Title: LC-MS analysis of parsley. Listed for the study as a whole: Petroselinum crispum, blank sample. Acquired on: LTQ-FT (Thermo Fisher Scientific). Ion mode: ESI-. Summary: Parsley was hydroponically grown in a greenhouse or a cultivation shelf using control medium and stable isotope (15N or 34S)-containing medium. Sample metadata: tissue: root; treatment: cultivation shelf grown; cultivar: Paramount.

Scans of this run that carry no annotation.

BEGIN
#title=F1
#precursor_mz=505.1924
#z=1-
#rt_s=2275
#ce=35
│ mz │ RA │
│ 161.021 │ 1 │
│ 163.091 │ 2 │
│ 183.058 │ 2 │
│ 193.131 │ 5 │
│ 221.048 │ 5 │
│ 325.243 │ 3 │
│ 343.190 │ 100 │
│ 344.203 │ 2 │
│ 345.231 │ 27 │
│ 357.348 │ 3 │
│ 361.173 │ 12 │
│ 385.304 │ 1 │
│ 403.409 │ 1 │
│ 445.347 │ 3 │
│ 459.274 │ 7 │
│ 460.262 │ 2 │
│ 461.226 │ 2 │
│ 487.202 │ 26 │
END

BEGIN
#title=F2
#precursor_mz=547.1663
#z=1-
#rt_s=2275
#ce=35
│ mz │ RA │
│ 179.039 │ 11 │
│ 180.027 │ 10 │
│ 194.202 │ 24 │
│ 195.110 │ 17 │
│ 209.091 │ 47 │
│ 210.136 │ 40 │
│ 277.114 │ 5 │
│ 337.227 │ 20 │
│ 338.179 │ 7 │
│ 340.183 │ 5 │
│ 357.142 │ 19 │
│ 358.250 │ 35 │
│ 439.696 │ 5 │
│ 472.138 │ 8 │
│ 498.184 │ 5 │
│ 515.181 │ 25 │
│ 516.211 │ 100 │
│ 530.286 │ 13 │
END

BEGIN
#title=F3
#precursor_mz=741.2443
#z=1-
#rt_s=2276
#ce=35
│ mz │ RA │
│ 323.343 │ 11 │
│ 357.351 │ 10 │
│ 436.171 │ 11 │
│ 533.257 │ 39 │
│ 534.117 │ 32 │
│ 535.259 │ 100 │
│ 537.342 │ 7 │
│ 581.224 │ 40 │
│ 611.356 │ 13 │
│ 639.357 │ 9 │
│ 657.172 │ 11 │
│ 663.358 │ 13 │
│ 683.454 │ 8 │
│ 692.332 │ 17 │
│ 697.121 │ 34 │
│ 698.144 │ 9 │
│ 699.532 │ 31 │
│ 707.081 │ 6 │
END

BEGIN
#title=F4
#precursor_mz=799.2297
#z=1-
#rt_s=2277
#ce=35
│ mz │ RA │
│ 637.390 │ 1 │
│ 755.310 │ 100 │
END

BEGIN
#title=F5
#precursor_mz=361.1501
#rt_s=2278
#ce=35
│ mz │ RA │
│ 112.956 │ 3 │
│ 137.093 │ 3 │
│ 139.031 │ 1 │
│ 163.002 │ 1 │
│ 169.052 │ 6 │
│ 179.035 │ 4 │
│ 181.088 │ 8 │
│ 183.062 │ 12 │
│ 199.034 │ 16 │
│ 223.163 │ 12 │
│ 237.027 │ 2 │
│ 241.041 │ 9 │
│ 253.191 │ 2 │
│ 263.223 │ 2 │
│ 281.171 │ 18 │
│ 289.176 │ 1 │
│ 315.149 │ 2 │
│ 343.199 │ 100 │
END

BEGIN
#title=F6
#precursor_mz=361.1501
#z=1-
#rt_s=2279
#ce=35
│ mz │ RA │
│ 119.002 │ 1 │
│ 128.986 │ 1 │
│ 137.127 │ 6 │
│ 161.084 │ 2 │
│ 169.116 │ 5 │
│ 179.096 │ 4 │
│ 181.086 │ 8 │
│ 183.178 │ 14 │
│ 199.083 │ 15 │
│ 223.178 │ 10 │
│ 237.222 │ 5 │
│ 241.076 │ 7 │
│ 253.075 │ 1 │
│ 281.201 │ 21 │
│ 289.084 │ 3 │
│ 315.183 │ 1 │
│ 317.182 │ 2 │
│ 343.187 │ 100 │
END

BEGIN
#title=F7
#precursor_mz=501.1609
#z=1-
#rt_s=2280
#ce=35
│ mz │ RA │
│ 161.049 │ 10 │
│ 177.172 │ 7 │
│ 178.990 │ 18 │
│ 193.085 │ 33 │
│ 220.992 │ 37 │
│ 222.109 │ 5 │
│ 235.118 │ 16 │
│ 262.986 │ 18 │
│ 263.955 │ 8 │
│ 322.870 │ 7 │
│ 337.101 │ 8 │
│ 341.227 │ 100 │
│ 343.177 │ 28 │
│ 359.246 │ 29 │
│ 413.309 │ 5 │
│ 457.113 │ 14 │
│ 459.127 │ 15 │
│ 485.201 │ 5 │
END

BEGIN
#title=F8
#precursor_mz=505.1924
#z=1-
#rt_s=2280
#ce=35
│ mz │ RA │
│ 163.099 │ 3 │
│ 183.068 │ 3 │
│ 193.125 │ 3 │
│ 199.178 │ 2 │
│ 221.136 │ 5 │
│ 325.234 │ 5 │
│ 341.164 │ 5 │
│ 342.302 │ 7 │
│ 343.195 │ 100 │
│ 344.422 │ 5 │
│ 345.244 │ 31 │
│ 357.234 │ 3 │
│ 360.241 │ 2 │
│ 361.299 │ 13 │
│ 375.130 │ 2 │
│ 385.163 │ 4 │
│ 459.205 │ 3 │
│ 487.240 │ 22 │
END

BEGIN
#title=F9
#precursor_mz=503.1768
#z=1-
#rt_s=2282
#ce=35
│ mz │ RA │
│ 161.096 │ 14 │
│ 178.879 │ 17 │
│ 193.066 │ 20 │
│ 205.219 │ 3 │
│ 221.060 │ 27 │
│ 234.976 │ 9 │
│ 262.936 │ 15 │
│ 264.133 │ 4 │
│ 315.215 │ 3 │
│ 337.079 │ 6 │
│ 341.214 │ 100 │
│ 343.298 │ 42 │
│ 359.259 │ 33 │
│ 413.164 │ 15 │
│ 446.345 │ 6 │
│ 456.942 │ 15 │
│ 459.351 │ 15 │
│ 485.353 │ 9 │
END

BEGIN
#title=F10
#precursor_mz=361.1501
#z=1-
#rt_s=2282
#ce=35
│ mz │ RA │
│ 118.893 │ 1 │
│ 137.038 │ 5 │
│ 138.995 │ 2 │
│ 161.133 │ 2 │
│ 168.956 │ 2 │
│ 173.083 │ 1 │
│ 179.096 │ 3 │
│ 181.091 │ 10 │
│ 183.122 │ 17 │
│ 199.121 │ 18 │
│ 223.175 │ 12 │
│ 237.274 │ 3 │
│ 241.086 │ 7 │
│ 253.231 │ 2 │
│ 281.152 │ 12 │
│ 288.985 │ 2 │
│ 317.229 │ 4 │
│ 343.187 │ 100 │
END

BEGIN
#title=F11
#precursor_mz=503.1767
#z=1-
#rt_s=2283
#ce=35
│ mz │ RA │
│ 160.973 │ 13 │
│ 178.960 │ 9 │
│ 193.024 │ 5 │
│ 203.095 │ 4 │
│ 221.100 │ 23 │
│ 235.161 │ 7 │
│ 262.992 │ 11 │
│ 263.770 │ 3 │
│ 323.008 │ 4 │
│ 341.234 │ 100 │
│ 343.185 │ 17 │
│ 357.144 │ 4 │
│ 359.231 │ 20 │
│ 413.338 │ 5 │
│ 446.161 │ 4 │
│ 459.209 │ 11 │
│ 484.716 │ 3 │
│ 485.493 │ 4 │
END

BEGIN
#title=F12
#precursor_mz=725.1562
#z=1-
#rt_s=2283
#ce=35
│ mz │ RA │
│ 477.231 │ 3 │
│ 519.194 │ 100 │
│ 561.262 │ 10 │
│ 585.138 │ 5 │
│ 603.182 │ 3 │
│ 663.368 │ 1 │
│ 681.189 │ 36 │
END

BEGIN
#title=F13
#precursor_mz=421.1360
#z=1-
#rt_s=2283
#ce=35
│ mz │ RA │
│ 135.057 │ 15 │
│ 136.914 │ 1 │
│ 178.947 │ 89 │
│ 230.846 │ 2 │
│ 241.008 │ 100 │
│ 255.136 │ 8 │
│ 259.044 │ 6 │
│ 273.138 │ 4 │
│ 341.004 │ 5 │
│ 347.129 │ 2 │
│ 359.095 │ 5 │
│ 361.184 │ 4 │
│ 375.221 │ 67 │
│ 376.211 │ 2 │
│ 377.242 │ 10 │
│ 391.468 │ 3 │
│ 402.410 │ 2 │
│ 403.282 │ 10 │
END

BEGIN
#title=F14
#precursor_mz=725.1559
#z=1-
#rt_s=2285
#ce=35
│ mz │ RA │
│ 477.174 │ 4 │
│ 519.222 │ 100 │
│ 561.143 │ 13 │
│ 585.231 │ 3 │
│ 603.240 │ 4 │
│ 621.199 │ 2 │
│ 681.167 │ 34 │
END

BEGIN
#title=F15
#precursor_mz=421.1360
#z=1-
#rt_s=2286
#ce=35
│ mz │ RA │
│ 134.934 │ 10 │
│ 179.061 │ 53 │
│ 199.000 │ 2 │
│ 215.105 │ 2 │
│ 241.038 │ 58 │
│ 255.107 │ 18 │
│ 259.074 │ 3 │
│ 277.128 │ 3 │
│ 289.189 │ 1 │
│ 293.051 │ 3 │
│ 341.109 │ 4 │
│ 358.443 │ 1 │
│ 359.363 │ 2 │
│ 373.157 │ 2 │
│ 375.175 │ 100 │
│ 377.300 │ 10 │
│ 378.152 │ 2 │
│ 403.087 │ 6 │
END

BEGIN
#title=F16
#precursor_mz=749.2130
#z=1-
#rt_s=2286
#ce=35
│ mz │ RA │
│ 402.317 │ 1 │
│ 705.373 │ 100 │
│ 713.269 │ 1 │
END

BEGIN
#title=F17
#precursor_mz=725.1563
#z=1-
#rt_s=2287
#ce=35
│ mz │ RA │
│ 477.195 │ 2 │
│ 519.194 │ 100 │
│ 561.215 │ 12 │
│ 585.254 │ 3 │
│ 603.207 │ 4 │
│ 681.158 │ 34 │
END

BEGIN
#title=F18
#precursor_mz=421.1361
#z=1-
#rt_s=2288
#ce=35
│ mz │ RA │
│ 134.966 │ 5 │
│ 179.019 │ 41 │
│ 241.078 │ 39 │
│ 255.202 │ 11 │
│ 259.097 │ 2 │
│ 277.145 │ 1 │
│ 341.134 │ 3 │
│ 358.773 │ 2 │
│ 375.282 │ 100 │
│ 377.298 │ 5 │
│ 403.336 │ 3 │
END

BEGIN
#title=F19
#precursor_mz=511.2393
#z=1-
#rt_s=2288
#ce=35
│ mz │ RA │
│ 379.354 │ 3 │
│ 465.304 │ 100 │
│ 493.405 │ 1 │
END

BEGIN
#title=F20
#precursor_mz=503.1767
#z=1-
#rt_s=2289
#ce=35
│ mz │ RA │
│ 161.034 │ 13 │
│ 179.026 │ 14 │
│ 203.094 │ 4 │
│ 221.091 │ 22 │
│ 249.082 │ 3 │
│ 262.897 │ 7 │
│ 315.143 │ 3 │
│ 323.244 │ 3 │
│ 341.172 │ 100 │
│ 342.191 │ 17 │
│ 343.196 │ 28 │
│ 344.188 │ 4 │
│ 359.231 │ 25 │
│ 360.278 │ 5 │
│ 375.243 │ 4 │
│ 383.299 │ 4 │
│ 413.309 │ 11 │
│ 485.134 │ 5 │
END

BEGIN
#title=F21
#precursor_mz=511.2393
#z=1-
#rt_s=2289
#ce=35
│ mz │ RA │
│ 379.339 │ 3 │
│ 465.277 │ 100 │
│ 493.325 │ 1 │
END

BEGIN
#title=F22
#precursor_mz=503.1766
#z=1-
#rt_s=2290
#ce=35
│ mz │ RA │
│ 161.023 │ 11 │
│ 179.008 │ 11 │
│ 221.077 │ 19 │
│ 262.891 │ 5 │
│ 315.156 │ 3 │
│ 341.195 │ 100 │
│ 342.214 │ 19 │
│ 343.169 │ 26 │
│ 344.223 │ 4 │
│ 357.178 │ 2 │
│ 359.180 │ 26 │
│ 360.234 │ 4 │
│ 375.277 │ 4 │
│ 383.356 │ 4 │
│ 401.236 │ 2 │
│ 413.228 │ 8 │
│ 485.306 │ 4 │
│ 486.300 │ 2 │
END

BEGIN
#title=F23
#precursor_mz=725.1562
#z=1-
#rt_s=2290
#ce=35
│ mz │ RA │
│ 477.171 │ 2 │
│ 519.225 │ 100 │
│ 520.233 │ 12 │
│ 561.249 │ 13 │
│ 562.186 │ 1 │
│ 585.279 │ 5 │
│ 586.219 │ 1 │
│ 603.096 │ 6 │
│ 663.294 │ 2 │
│ 681.197 │ 35 │
│ 682.329 │ 6 │
END

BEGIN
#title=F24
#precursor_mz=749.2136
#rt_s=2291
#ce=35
│ mz │ RA │
│ 383.188 │ 1 │
│ 402.250 │ 2 │
│ 543.395 │ 1 │
│ 585.264 │ 1 │
│ 701.605 │ 1 │
│ 703.366 │ 2 │
│ 705.322 │ 100 │
END

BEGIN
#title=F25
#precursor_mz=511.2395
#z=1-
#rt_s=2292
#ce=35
│ mz │ RA │
│ 379.352 │ 6 │
│ 465.304 │ 100 │
│ 493.345 │ 2 │
END

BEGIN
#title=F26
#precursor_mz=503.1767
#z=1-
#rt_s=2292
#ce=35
│ mz │ RA │
│ 161.056 │ 11 │
│ 179.089 │ 11 │
│ 221.111 │ 22 │
│ 222.070 │ 2 │
│ 233.159 │ 2 │
│ 263.029 │ 6 │
│ 315.229 │ 3 │
│ 341.192 │ 100 │
│ 342.260 │ 21 │
│ 343.235 │ 25 │
│ 344.246 │ 4 │
│ 359.231 │ 26 │
│ 360.307 │ 6 │
│ 375.316 │ 13 │
│ 383.183 │ 5 │
│ 401.314 │ 3 │
│ 413.139 │ 9 │
│ 485.306 │ 5 │
END

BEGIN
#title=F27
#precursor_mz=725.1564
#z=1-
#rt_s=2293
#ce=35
│ mz │ RA │
│ 477.159 │ 3 │
│ 519.201 │ 100 │
│ 520.253 │ 20 │
│ 561.132 │ 10 │
│ 562.240 │ 2 │
│ 585.209 │ 3 │
│ 586.309 │ 1 │
│ 591.234 │ 1 │
│ 603.081 │ 4 │
│ 621.190 │ 1 │
│ 681.194 │ 38 │
│ 682.182 │ 9 │
END

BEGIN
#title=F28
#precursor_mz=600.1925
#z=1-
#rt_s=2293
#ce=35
│ mz │ RA │
│ 243.071 │ 15 │
│ 312.122 │ 16 │
│ 392.282 │ 17 │
│ 419.342 │ 27 │
│ 423.041 │ 19 │
│ 424.362 │ 51 │
│ 479.292 │ 28 │
│ 481.990 │ 20 │
│ 514.426 │ 46 │
│ 519.935 │ 57 │
│ 554.272 │ 78 │
│ 555.484 │ 63 │
│ 556.500 │ 100 │
│ 563.120 │ 24 │
│ 564.454 │ 23 │
│ 569.370 │ 46 │
│ 581.484 │ 42 │
│ 582.291 │ 56 │
END

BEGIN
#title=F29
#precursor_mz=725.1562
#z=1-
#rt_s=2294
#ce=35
│ mz │ RA │
│ 477.153 │ 3 │
│ 519.212 │ 100 │
│ 520.280 │ 18 │
│ 561.219 │ 11 │
│ 562.216 │ 1 │
│ 585.202 │ 3 │
│ 591.215 │ 2 │
│ 602.520 │ 1 │
│ 603.148 │ 6 │
│ 621.092 │ 1 │
│ 681.206 │ 37 │
│ 682.301 │ 6 │
END

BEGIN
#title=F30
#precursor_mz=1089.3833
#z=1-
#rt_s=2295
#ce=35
│ mz │ RA │
│ 375.164 │ 91 │
│ 413.305 │ 31 │
│ 537.543 │ 19 │
│ 579.327 │ 100 │
│ 621.408 │ 10 │
│ 927.166 │ 65 │
│ 1002.598 │ 58 │
│ 1044.357 │ 40 │
│ 1045.431 │ 83 │
│ 1047.553 │ 9 │
│ 1071.687 │ 70 │
END

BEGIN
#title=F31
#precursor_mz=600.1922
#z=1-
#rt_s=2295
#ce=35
│ mz │ RA │
│ 262.255 │ 19 │
│ 269.110 │ 13 │
│ 282.187 │ 15 │
│ 305.222 │ 13 │
│ 307.260 │ 14 │
│ 411.879 │ 14 │
│ 424.343 │ 10 │
│ 431.148 │ 24 │
│ 432.109 │ 12 │
│ 454.061 │ 10 │
│ 513.464 │ 17 │
│ 538.058 │ 40 │
│ 539.378 │ 15 │
│ 554.236 │ 100 │
│ 555.415 │ 45 │
│ 556.304 │ 50 │
│ 581.301 │ 41 │
│ 582.318 │ 52 │
END

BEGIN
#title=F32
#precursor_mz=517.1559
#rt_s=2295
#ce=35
│ mz │ RA │
│ 174.968 │ 8 │
│ 179.085 │ 10 │
│ 193.026 │ 34 │
│ 199.167 │ 3 │
│ 214.980 │ 10 │
│ 235.135 │ 7 │
│ 259.058 │ 6 │
│ 277.113 │ 8 │
│ 291.139 │ 4 │
│ 295.082 │ 3 │
│ 327.366 │ 3 │
│ 337.196 │ 68 │
│ 355.116 │ 19 │
│ 385.252 │ 3 │
│ 396.095 │ 3 │
│ 473.371 │ 100 │
│ 481.306 │ 6 │
│ 499.243 │ 44 │
END

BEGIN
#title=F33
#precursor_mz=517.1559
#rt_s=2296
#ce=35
│ mz │ RA │
│ 173.161 │ 6 │
│ 175.040 │ 10 │
│ 179.054 │ 17 │
│ 193.084 │ 40 │
│ 214.987 │ 11 │
│ 235.178 │ 4 │
│ 277.192 │ 8 │
│ 322.089 │ 3 │
│ 337.193 │ 42 │
│ 341.311 │ 5 │
│ 352.119 │ 3 │
│ 355.189 │ 17 │
│ 429.490 │ 6 │
│ 437.381 │ 3 │
│ 440.920 │ 8 │
│ 459.383 │ 6 │
│ 473.240 │ 100 │
│ 499.222 │ 22 │
END

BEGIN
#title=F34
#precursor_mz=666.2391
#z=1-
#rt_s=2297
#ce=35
│ mz │ RA │
│ 272.066 │ 26 │
│ 306.136 │ 100 │
│ 375.020 │ 13 │
│ 460.022 │ 18 │
│ 486.337 │ 19 │
│ 498.081 │ 13 │
│ 537.071 │ 60 │
│ 544.415 │ 12 │
│ 560.065 │ 11 │
│ 567.722 │ 19 │
│ 594.178 │ 17 │
│ 604.130 │ 25 │
│ 620.302 │ 20 │
│ 622.044 │ 35 │
│ 622.655 │ 11 │
│ 630.539 │ 19 │
│ 644.482 │ 38 │
│ 648.618 │ 14 │
END

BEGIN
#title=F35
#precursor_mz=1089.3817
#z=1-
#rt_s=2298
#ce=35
│ mz │ RA │
│ 536.396 │ 31 │
│ 585.185 │ 15 │
│ 648.374 │ 52 │
│ 767.281 │ 14 │
│ 861.555 │ 48 │
│ 982.165 │ 60 │
│ 1021.023 │ 100 │
│ 1027.591 │ 58 │
│ 1035.143 │ 52 │
│ 1036.362 │ 79 │
│ 1044.366 │ 17 │
│ 1058.222 │ 48 │
│ 1074.272 │ 34 │
END

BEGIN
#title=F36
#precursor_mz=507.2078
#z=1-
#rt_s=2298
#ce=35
│ mz │ RA │
│ 174.917 │ 2 │
│ 183.041 │ 1 │
│ 253.210 │ 1 │
│ 271.160 │ 2 │
│ 345.140 │ 2 │
│ 417.188 │ 1 │
│ 427.392 │ 2 │
│ 447.103 │ 3 │
│ 461.253 │ 100 │
│ 463.215 │ 2 │
│ 488.304 │ 1 │
│ 489.272 │ 3 │
END

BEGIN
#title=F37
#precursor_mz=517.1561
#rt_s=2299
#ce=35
│ mz │ RA │
│ 173.087 │ 11 │
│ 174.978 │ 8 │
│ 177.062 │ 3 │
│ 179.007 │ 22 │
│ 193.018 │ 41 │
│ 214.946 │ 12 │
│ 217.071 │ 5 │
│ 234.987 │ 14 │
│ 277.124 │ 6 │
│ 337.052 │ 69 │
│ 341.085 │ 10 │
│ 355.258 │ 47 │
│ 411.373 │ 4 │
│ 429.478 │ 3 │
│ 455.160 │ 3 │
│ 457.365 │ 4 │
│ 473.229 │ 100 │
│ 499.194 │ 40 │
END

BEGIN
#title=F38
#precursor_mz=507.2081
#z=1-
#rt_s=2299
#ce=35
│ mz │ RA │
│ 175.065 │ 1 │
│ 245.062 │ 1 │
│ 253.023 │ 3 │
│ 271.112 │ 2 │
│ 344.907 │ 5 │
│ 374.242 │ 1 │
│ 389.305 │ 1 │
│ 447.051 │ 4 │
│ 461.312 │ 100 │
│ 463.089 │ 3 │
│ 477.261 │ 1 │
│ 487.980 │ 1 │
│ 489.187 │ 6 │
END

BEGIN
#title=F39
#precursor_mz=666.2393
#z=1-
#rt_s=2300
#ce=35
│ mz │ RA │
│ 306.069 │ 100 │
│ 375.298 │ 40 │
│ 441.326 │ 19 │
│ 490.319 │ 15 │
│ 497.009 │ 20 │
│ 504.449 │ 38 │
│ 536.877 │ 32 │
│ 537.479 │ 41 │
│ 570.132 │ 19 │
│ 586.403 │ 30 │
│ 594.351 │ 32 │
│ 603.229 │ 18 │
│ 604.323 │ 35 │
│ 620.387 │ 19 │
│ 622.427 │ 41 │
│ 623.527 │ 55 │
│ 644.341 │ 13 │
│ 648.418 │ 54 │
END

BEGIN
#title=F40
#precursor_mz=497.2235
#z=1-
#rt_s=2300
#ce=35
│ mz │ RA │
│ 160.934 │ 4 │
│ 174.996 │ 6 │
│ 321.175 │ 18 │
│ 337.163 │ 2 │
│ 341.131 │ 2 │
│ 365.295 │ 10 │
│ 379.276 │ 4 │
│ 399.130 │ 3 │
│ 411.288 │ 14 │
│ 417.321 │ 3 │
│ 424.408 │ 2 │
│ 435.383 │ 3 │
│ 437.316 │ 15 │
│ 451.234 │ 12 │
│ 453.333 │ 100 │
│ 461.310 │ 8 │
│ 478.258 │ 6 │
│ 479.267 │ 21 │
END

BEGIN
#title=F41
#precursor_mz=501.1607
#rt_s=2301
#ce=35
│ mz │ RA │
│ 159.069 │ 32 │
│ 160.950 │ 27 │
│ 176.983 │ 45 │
│ 179.026 │ 100 │
│ 201.096 │ 26 │
│ 218.944 │ 10 │
│ 221.121 │ 74 │
│ 243.005 │ 40 │
│ 261.138 │ 13 │
│ 262.912 │ 90 │
│ 321.232 │ 15 │
│ 363.157 │ 11 │
│ 381.231 │ 46 │
│ 423.275 │ 26 │
│ 456.171 │ 31 │
│ 457.281 │ 63 │
│ 465.273 │ 11 │
│ 483.254 │ 11 │
END

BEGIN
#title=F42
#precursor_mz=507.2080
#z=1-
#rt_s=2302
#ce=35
│ mz │ RA │
│ 174.999 │ 2 │
│ 221.096 │ 2 │
│ 221.919 │ 1 │
│ 253.054 │ 4 │
│ 271.185 │ 1 │
│ 303.285 │ 1 │
│ 335.314 │ 1 │
│ 344.271 │ 2 │
│ 345.210 │ 4 │
│ 363.312 │ 1 │
│ 374.443 │ 2 │
│ 427.327 │ 1 │
│ 447.313 │ 3 │
│ 461.229 │ 100 │
│ 463.088 │ 2 │
│ 488.374 │ 3 │
│ 489.340 │ 7 │
END

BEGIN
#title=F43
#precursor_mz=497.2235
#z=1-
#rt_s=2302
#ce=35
│ mz │ RA │
│ 156.999 │ 3 │
│ 161.032 │ 6 │
│ 175.006 │ 9 │
│ 291.069 │ 3 │
│ 321.284 │ 23 │
│ 341.229 │ 4 │
│ 361.069 │ 3 │
│ 365.238 │ 12 │
│ 411.165 │ 17 │
│ 417.405 │ 13 │
│ 424.350 │ 6 │
│ 437.192 │ 29 │
│ 449.161 │ 3 │
│ 451.514 │ 10 │
│ 453.274 │ 100 │
│ 461.454 │ 15 │
│ 478.300 │ 6 │
│ 479.370 │ 24 │
END

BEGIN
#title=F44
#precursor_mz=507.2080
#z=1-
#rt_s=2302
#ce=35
│ mz │ RA │
│ 347.214 │ 4 │
│ 449.290 │ 6 │
│ 463.260 │ 100 │
│ 465.281 │ 2 │
│ 490.773 │ 2 │
│ 491.397 │ 4 │
END

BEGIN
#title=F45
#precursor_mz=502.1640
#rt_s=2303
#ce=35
│ mz │ RA │
│ 159.030 │ 53 │
│ 160.981 │ 15 │
│ 177.095 │ 33 │
│ 178.990 │ 100 │
│ 180.085 │ 12 │
│ 201.111 │ 19 │
│ 221.142 │ 75 │
│ 242.953 │ 30 │
│ 263.048 │ 85 │
│ 263.978 │ 17 │
│ 321.195 │ 15 │
│ 339.195 │ 13 │
│ 341.199 │ 21 │
│ 359.171 │ 12 │
│ 381.254 │ 23 │
│ 382.197 │ 17 │
│ 457.177 │ 25 │
│ 483.154 │ 25 │
END

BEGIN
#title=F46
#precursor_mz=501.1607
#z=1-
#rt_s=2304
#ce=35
│ mz │ RA │
│ 159.057 │ 43 │
│ 161.060 │ 15 │
│ 176.945 │ 64 │
│ 178.931 │ 100 │
│ 201.129 │ 25 │
│ 217.075 │ 16 │
│ 219.072 │ 29 │
│ 221.118 │ 89 │
│ 243.110 │ 24 │
│ 263.052 │ 81 │
│ 321.202 │ 14 │
│ 339.172 │ 23 │
│ 363.138 │ 14 │
│ 381.256 │ 58 │
│ 423.262 │ 23 │
│ 456.202 │ 55 │
│ 457.190 │ 69 │
│ 458.210 │ 24 │
END

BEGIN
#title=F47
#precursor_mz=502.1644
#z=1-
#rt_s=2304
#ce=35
│ mz │ RA │
│ 158.931 │ 24 │
│ 160.932 │ 17 │
│ 177.015 │ 40 │
│ 178.881 │ 83 │
│ 201.070 │ 22 │
│ 219.168 │ 9 │
│ 221.088 │ 72 │
│ 243.081 │ 26 │
│ 262.853 │ 100 │
│ 263.953 │ 10 │
│ 381.260 │ 38 │
│ 382.159 │ 8 │
│ 423.201 │ 9 │
│ 424.195 │ 8 │
│ 457.430 │ 14 │
│ 458.296 │ 10 │
│ 483.214 │ 28 │
│ 484.288 │ 12 │
END

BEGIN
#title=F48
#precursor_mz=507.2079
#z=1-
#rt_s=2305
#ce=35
│ mz │ RA │
│ 347.238 │ 4 │
│ 449.125 │ 3 │
│ 463.353 │ 100 │
│ 465.308 │ 4 │
│ 490.463 │ 2 │
│ 491.270 │ 4 │
END

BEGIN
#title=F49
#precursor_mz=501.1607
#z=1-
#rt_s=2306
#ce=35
│ mz │ RA │
│ 158.948 │ 35 │
│ 160.909 │ 19 │
│ 177.003 │ 58 │
│ 179.011 │ 100 │
│ 199.070 │ 10 │
│ 200.962 │ 38 │
│ 219.096 │ 17 │
│ 221.091 │ 92 │
│ 243.022 │ 39 │
│ 262.986 │ 90 │
│ 339.193 │ 23 │
│ 363.224 │ 12 │
│ 381.222 │ 59 │
│ 423.053 │ 18 │
│ 456.285 │ 27 │
│ 457.214 │ 47 │
│ 458.232 │ 14 │
│ 483.321 │ 14 │
END

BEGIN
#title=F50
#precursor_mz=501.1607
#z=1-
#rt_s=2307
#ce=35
│ mz │ RA │
│ 158.914 │ 26 │
│ 161.047 │ 16 │
│ 177.091 │ 38 │
│ 178.854 │ 89 │
│ 201.094 │ 27 │
│ 219.036 │ 10 │
│ 221.141 │ 67 │
│ 243.079 │ 20 │
│ 261.142 │ 9 │
│ 262.861 │ 100 │
│ 263.993 │ 10 │
│ 320.937 │ 9 │
│ 322.808 │ 8 │
│ 339.032 │ 15 │
│ 381.220 │ 48 │
│ 423.215 │ 12 │
│ 457.246 │ 22 │
│ 483.256 │ 13 │
END

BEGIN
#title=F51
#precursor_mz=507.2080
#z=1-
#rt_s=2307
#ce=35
│ mz │ RA │
│ 333.284 │ 2 │
│ 347.335 │ 5 │
│ 447.222 │ 1 │
│ 449.045 │ 3 │
│ 463.246 │ 100 │
│ 463.848 │ 1 │
│ 465.132 │ 7 │
│ 490.265 │ 1 │
│ 491.348 │ 8 │
END

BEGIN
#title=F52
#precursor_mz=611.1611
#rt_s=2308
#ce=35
│ mz │ RA │
│ 249.037 │ 2 │
│ 263.099 │ 4 │
│ 353.266 │ 1 │
│ 395.367 │ 1 │
│ 399.261 │ 11 │
│ 425.263 │ 49 │
│ 431.246 │ 1 │
│ 435.276 │ 2 │
│ 443.204 │ 23 │
│ 449.196 │ 4 │
│ 461.246 │ 31 │
│ 487.401 │ 3 │
│ 495.541 │ 2 │
│ 566.071 │ 2 │
│ 567.278 │ 74 │
│ 579.205 │ 100 │
│ 592.513 │ 4 │
│ 593.168 │ 33 │
END

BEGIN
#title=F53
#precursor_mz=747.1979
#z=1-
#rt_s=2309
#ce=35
│ mz │ RA │
│ 585.328 │ 1 │
│ 703.251 │ 100 │
END

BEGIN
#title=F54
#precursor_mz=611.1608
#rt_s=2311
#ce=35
│ mz │ RA │
│ 250.919 │ 1 │
│ 263.086 │ 4 │
│ 311.119 │ 2 │
│ 353.200 │ 3 │
│ 399.170 │ 12 │
│ 417.289 │ 2 │
│ 425.151 │ 38 │
│ 431.152 │ 2 │
│ 435.391 │ 2 │
│ 443.265 │ 17 │
│ 445.258 │ 2 │
│ 449.278 │ 2 │
│ 461.201 │ 30 │
│ 475.330 │ 2 │
│ 495.306 │ 3 │
│ 567.274 │ 78 │
│ 579.281 │ 100 │
│ 593.051 │ 28 │
END

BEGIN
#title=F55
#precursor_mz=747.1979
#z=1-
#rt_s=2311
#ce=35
│ mz │ RA │
│ 525.151 │ 2 │
│ 703.247 │ 100 │
│ 729.301 │ 2 │
END

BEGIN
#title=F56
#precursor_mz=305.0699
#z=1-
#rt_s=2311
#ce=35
│ mz │ RA │
│ 217.166 │ 3 │
│ 225.124 │ 100 │
│ 259.124 │ 2 │
│ 261.160 │ 4 │
│ 287.059 │ 9 │
END

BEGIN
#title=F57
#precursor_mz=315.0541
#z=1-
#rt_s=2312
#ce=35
│ mz │ RA │
│ 118.997 │ 4 │
│ 120.946 │ 100 │
│ 149.004 │ 2 │
│ 193.082 │ 9 │
│ 269.302 │ 1 │
│ 271.110 │ 2 │
│ 296.089 │ 1 │
│ 297.236 │ 3 │
END

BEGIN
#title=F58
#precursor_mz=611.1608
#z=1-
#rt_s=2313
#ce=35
│ mz │ RA │
│ 189.120 │ 1 │
│ 263.130 │ 3 │
│ 284.274 │ 1 │
│ 311.122 │ 3 │
│ 399.225 │ 14 │
│ 417.345 │ 2 │
│ 425.269 │ 46 │
│ 435.391 │ 2 │
│ 443.277 │ 21 │
│ 448.541 │ 1 │
│ 449.318 │ 2 │
│ 461.274 │ 25 │
│ 487.335 │ 2 │
│ 495.159 │ 1 │
│ 567.288 │ 85 │
│ 575.410 │ 1 │
│ 579.177 │ 100 │
│ 593.072 │ 31 │
END

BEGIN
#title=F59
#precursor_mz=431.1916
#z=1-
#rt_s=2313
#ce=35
│ mz │ RA │
│ 143.052 │ 10 │
│ 149.041 │ 3 │
│ 160.906 │ 9 │
│ 178.935 │ 100 │
│ 201.132 │ 1 │
│ 224.980 │ 42 │
│ 247.000 │ 2 │
│ 265.285 │ 3 │
│ 268.934 │ 58 │
│ 311.148 │ 3 │
│ 343.133 │ 1 │
│ 354.985 │ 11 │
│ 367.179 │ 3 │
│ 385.117 │ 11 │
│ 386.269 │ 2 │
│ 387.124 │ 4 │
│ 412.444 │ 2 │
│ 413.145 │ 3 │
END

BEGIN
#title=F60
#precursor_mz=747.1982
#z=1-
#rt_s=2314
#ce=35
│ mz │ RA │
│ 525.187 │ 3 │
│ 701.153 │ 1 │
│ 703.217 │ 100 │
│ 729.167 │ 2 │
END
